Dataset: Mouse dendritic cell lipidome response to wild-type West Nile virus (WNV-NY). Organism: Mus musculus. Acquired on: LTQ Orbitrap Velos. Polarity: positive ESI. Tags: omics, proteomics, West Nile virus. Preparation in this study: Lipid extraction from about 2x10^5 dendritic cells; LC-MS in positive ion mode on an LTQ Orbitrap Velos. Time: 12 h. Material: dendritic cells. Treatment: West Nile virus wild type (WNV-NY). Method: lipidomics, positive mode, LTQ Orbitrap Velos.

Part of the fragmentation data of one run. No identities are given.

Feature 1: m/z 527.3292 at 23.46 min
strong (>30%): 510.201 398.134 191.099 454.107
medium (5-30%): 135.016

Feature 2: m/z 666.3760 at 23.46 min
strong (>30%): 621.316 509.190
medium (5-30%): 565.254 335.180 279.117 271.208 453.127
weak (<5%): 433.158

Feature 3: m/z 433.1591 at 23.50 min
strong (>30%): 433.158
medium (5-30%): 245.000 147.118 377.095 321.032
weak (<5%): 98.985 223.054 279.117 215.145 189.166 163.017 161.134 151.017 226.989 91.055

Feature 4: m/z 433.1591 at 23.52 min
strong (>30%): 377.090 321.008
medium (5-30%): 279.077 244.943 215.120 223.006 415.308 335.201 416.273

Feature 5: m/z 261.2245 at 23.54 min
strong (>30%): 243.164
medium (5-30%): 163.113 149.092 135.050 173.111 161.143 147.077 121.031 177.161
weak (<5%): 187.171 159.081 243.788

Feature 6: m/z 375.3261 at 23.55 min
strong (>30%): 319.113 263.050

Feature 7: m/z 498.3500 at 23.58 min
strong (>30%): 184.075 104.108 185.079 186.079
medium (5-30%): 105.111 498.351 480.340

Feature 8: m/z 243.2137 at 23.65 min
strong (>30%): 173.117 187.126 161.105 201.134 159.108 147.101 215.174
medium (5-30%): 145.142 131.089 121.132 133.133 149.148 175.169 135.135 109.102 225.190 119.162 163.184
weak (<5%): 123.079 95.132 171.141

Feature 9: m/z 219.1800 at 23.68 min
strong (>30%): 163.113 201.090 135.146
medium (5-30%): 140.990 149.105 177.152 107.135 109.131 161.074 137.102 191.127
weak (<5%): 145.146 203.152

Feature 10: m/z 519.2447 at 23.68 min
strong (>30%): 460.256 104.108 459.253
medium (5-30%): 105.111 146.983
weak (<5%): 314.282

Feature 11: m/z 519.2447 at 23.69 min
strong (>30%): 460.318 459.315 501.462
medium (5-30%): 502.410 463.201 451.220 354.311 488.410 487.271
weak (<5%): 507.788 500.493

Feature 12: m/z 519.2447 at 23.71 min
strong (>30%): 460.279 459.267 501.475
medium (5-30%): 502.342 463.184 451.247 488.312 462.512 487.289
weak (<5%): 433.264 503.245 483.578

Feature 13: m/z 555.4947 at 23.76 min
strong (>30%): 538.439
medium (5-30%): 537.448 499.344 278.288 547.121 483.433 440.305
weak (<5%): 520.394 525.371 261.261 201.152 455.226 509.601 521.476

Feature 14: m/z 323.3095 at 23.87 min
strong (>30%): 278.294 305.275 282.172
medium (5-30%): 291.253 306.297 267.240 279.259 165.164 151.118 163.158 127.127 108.976 261.207 281.309
weak (<5%): 293.221 211.160 223.279 253.236

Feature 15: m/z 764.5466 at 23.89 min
strong (>30%): 375.176 431.239
medium (5-30%): 487.300 319.110 261.225

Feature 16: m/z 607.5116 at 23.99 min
strong (>30%): 589.392 551.261 598.934
medium (5-30%): 598.252 283.310 337.217 336.178 272.216 549.323 280.018 271.158 495.393 550.480 284.262 465.137 503.433 215.188 299.080 562.173 565.170 572.272 595.172 335.075 591.326 580.510 596.135 590.349 552.435

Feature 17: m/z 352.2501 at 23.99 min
strong (>30%): 335.298 317.287
medium (5-30%): 95.087 109.102 123.118 299.276 121.102 135.118 137.134 149.134 97.102 237.187 334.240 334.313 223.170 251.204 147.118 151.149 161.134 279.235
weak (<5%): 163.150 307.302 177.166

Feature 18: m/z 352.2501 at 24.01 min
strong (>30%): 335.264 334.303
medium (5-30%): 194.065 317.325 306.232 165.146 210.073 193.057

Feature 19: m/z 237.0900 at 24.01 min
strong (>30%): 195.038 116.969
medium (5-30%): 237.087 134.980

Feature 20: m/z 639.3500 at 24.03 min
strong (>30%): 583.255
medium (5-30%): 527.191 582.252 526.189 395.094 394.094
weak (<5%): 393.090 433.157

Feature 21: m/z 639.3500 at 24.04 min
strong (>30%): 583.292 622.379
medium (5-30%): 582.313 621.618 433.205 584.292

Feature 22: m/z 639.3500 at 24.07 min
strong (>30%): 583.375
medium (5-30%): 622.382 582.255 621.351
weak (<5%): 433.215 584.418

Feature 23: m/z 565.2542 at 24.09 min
strong (>30%): 509.219
medium (5-30%): 335.179 547.568 271.191 309.376
weak (<5%): 453.218 548.396

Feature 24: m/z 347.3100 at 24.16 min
strong (>30%): 329.202 330.219
medium (5-30%): 319.264 331.292 315.266 311.265 305.298 301.263 291.302 175.113 207.153 287.163 273.167 177.170 289.205 251.130 161.170
weak (<5%): 151.105 221.218 217.120 223.087 277.301 235.227 191.058

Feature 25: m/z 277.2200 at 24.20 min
strong (>30%): 137.078 261.205 141.153 243.216
medium (5-30%): 193.136 179.204 260.241 165.143 259.279 123.152 163.149 235.250 221.250 249.291 217.207 219.235 231.266 177.136 135.108 241.205 208.193 149.173 109.051 196.168
weak (<5%): 156.117 133.047 175.119 180.113

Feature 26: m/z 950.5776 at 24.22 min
strong (>30%): 933.901 818.811 932.646 465.435
medium (5-30%): 860.066 621.430 811.635 817.543 891.799 906.173 504.410 889.416 679.623 737.533 687.515 723.386 931.313 329.352 603.494 592.679 855.304 606.372 833.070 624.382 801.792 291.287 677.748 289.335

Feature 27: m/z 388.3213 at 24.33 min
strong (>30%): 371.215 370.342 332.299
medium (5-30%): 353.313 366.184 333.162 268.322 297.348 325.378 157.104 265.082 260.154 322.223 293.120 352.382 300.254 241.173 346.401 223.145 177.052 342.349 133.991
weak (<5%): 253.078 213.207

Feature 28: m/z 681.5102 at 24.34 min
strong (>30%): 663.556 195.074 670.308 624.744 622.334 623.808
medium (5-30%): 664.683 458.334 645.463 282.230 497.451 493.414 581.406 205.181 597.524 331.126 625.530 593.897 586.131 555.224 525.713 617.617 352.650 182.055 568.203 621.383 626.480 646.534

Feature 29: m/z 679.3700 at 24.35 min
strong (>30%): 662.531 661.710
medium (5-30%): 535.778 194.220 667.834 565.420 621.320 540.740 671.021 643.460 507.211 384.340 611.572 398.347 581.503 632.547 534.458 224.188 220.071 485.514 327.257 421.662 618.924 560.010 567.188 598.423 419.235 476.366

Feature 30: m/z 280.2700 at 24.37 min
strong (>30%): 263.223 245.211
medium (5-30%): 262.220

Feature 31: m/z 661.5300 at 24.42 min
strong (>30%): 643.446 172.113 173.079 626.271 605.292 652.978 644.420 155.180 473.001 171.106 505.385 283.249 606.342 652.011 650.219 614.594
medium (5-30%): 135.108 187.931 517.602 455.445 366.192 514.336 441.263 615.384 603.470 262.176 332.377 264.048

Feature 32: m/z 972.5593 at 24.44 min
strong (>30%): 643.338
medium (5-30%): 738.457 352.250 955.704 954.486 609.410 716.489 408.145 395.346
weak (<5%): 808.120 936.624 350.398 644.285 917.512

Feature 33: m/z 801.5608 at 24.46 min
strong (>30%): 219.154
medium (5-30%): 784.629 783.856 728.433 560.372 203.157

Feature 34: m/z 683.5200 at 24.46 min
strong (>30%): 97.919 483.193 503.531 133.048 378.774 481.350 540.775 367.227 124.844

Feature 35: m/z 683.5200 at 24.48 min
strong (>30%): 429.105 638.421 665.554 666.528 609.211 280.267
medium (5-30%): 625.457 469.251 611.398 353.304 294.303 553.663 513.388 510.938 481.334 624.025 565.045 585.652 651.316 537.327 580.704 590.372 640.055 502.374 354.277 455.120 656.664 256.225

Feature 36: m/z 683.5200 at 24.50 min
strong (>30%): 429.134 638.359 665.645 651.003 355.259 503.601 666.570
medium (5-30%): 647.681 625.501 341.050 628.351 598.305 595.738 338.790 340.281 281.056 286.164 601.559 293.343 295.166 585.854 506.425 667.199 453.420 534.615 484.118 627.408 583.351

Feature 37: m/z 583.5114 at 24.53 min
strong (>30%): 527.201 297.128
medium (5-30%): 353.191 471.138 528.204 241.065 455.141 165.032
weak (<5%): 583.513

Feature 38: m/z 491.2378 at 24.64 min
strong (>30%): 473.385 474.340 435.241
medium (5-30%): 456.432 455.431 212.137 439.463 280.322 446.385 419.350
weak (<5%): 454.498 417.221

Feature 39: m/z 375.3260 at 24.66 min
strong (>30%): 319.113 263.050
medium (5-30%): 109.102
weak (<5%): 155.108

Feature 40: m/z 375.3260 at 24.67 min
strong (>30%): 319.104 172.125 188.117 155.083
medium (5-30%): 142.105 216.135 217.126 171.072 125.077 135.027 173.067 357.299 107.098 170.095 153.049 109.126
weak (<5%): 320.132 284.291 261.203

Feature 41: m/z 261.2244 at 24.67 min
strong (>30%): 243.180
medium (5-30%): 163.078 149.083 135.040 173.101 177.125 161.049
weak (<5%): 187.111 233.224 147.140 121.106

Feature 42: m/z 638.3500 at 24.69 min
strong (>30%): 582.252
medium (5-30%): 526.188 581.249 393.091 394.094 525.186

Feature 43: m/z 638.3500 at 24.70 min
strong (>30%): 582.292 583.269
medium (5-30%): 621.331 581.251

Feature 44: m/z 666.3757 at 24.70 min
strong (>30%): 621.316 509.190
medium (5-30%): 433.158 453.127 279.117 223.054 271.208 335.180 565.253 215.145
weak (<5%): 377.096

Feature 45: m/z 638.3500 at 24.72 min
strong (>30%): 582.263 583.257
medium (5-30%): 621.401 581.310 620.720
weak (<5%): 527.212

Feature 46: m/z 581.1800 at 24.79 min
strong (>30%): 117.011 551.169
medium (5-30%): 118.015 525.185 119.015 435.164

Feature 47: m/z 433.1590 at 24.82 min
strong (>30%): 433.159 245.000 147.118
medium (5-30%): 377.095 321.032 98.985 223.054 161.134 215.145
weak (<5%): 163.017 279.117 189.166 151.017 91.055 226.989 133.102 159.082 181.028

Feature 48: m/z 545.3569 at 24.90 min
strong (>30%): 486.270 527.564 528.377 485.392
medium (5-30%): 482.540 489.141 500.334 510.403 523.956 251.255 293.190 483.442 513.492 501.332 433.267 435.106 405.369 316.346 518.465 339.182 529.019 430.349 412.358 503.041 463.322 468.969 275.173
weak (<5%): 233.204

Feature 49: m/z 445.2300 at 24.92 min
strong (>30%): 445.231
medium (5-30%): 239.062 109.042 225.070 175.090 337.196
weak (<5%): 155.004 281.133 161.098 149.038

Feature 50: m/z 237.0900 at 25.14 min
strong (>30%): 195.038 116.969
medium (5-30%): 237.086 134.980 219.213

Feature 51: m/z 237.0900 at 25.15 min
strong (>30%): 195.005 219.211
medium (5-30%): 163.143 109.115 149.100 135.093 95.114
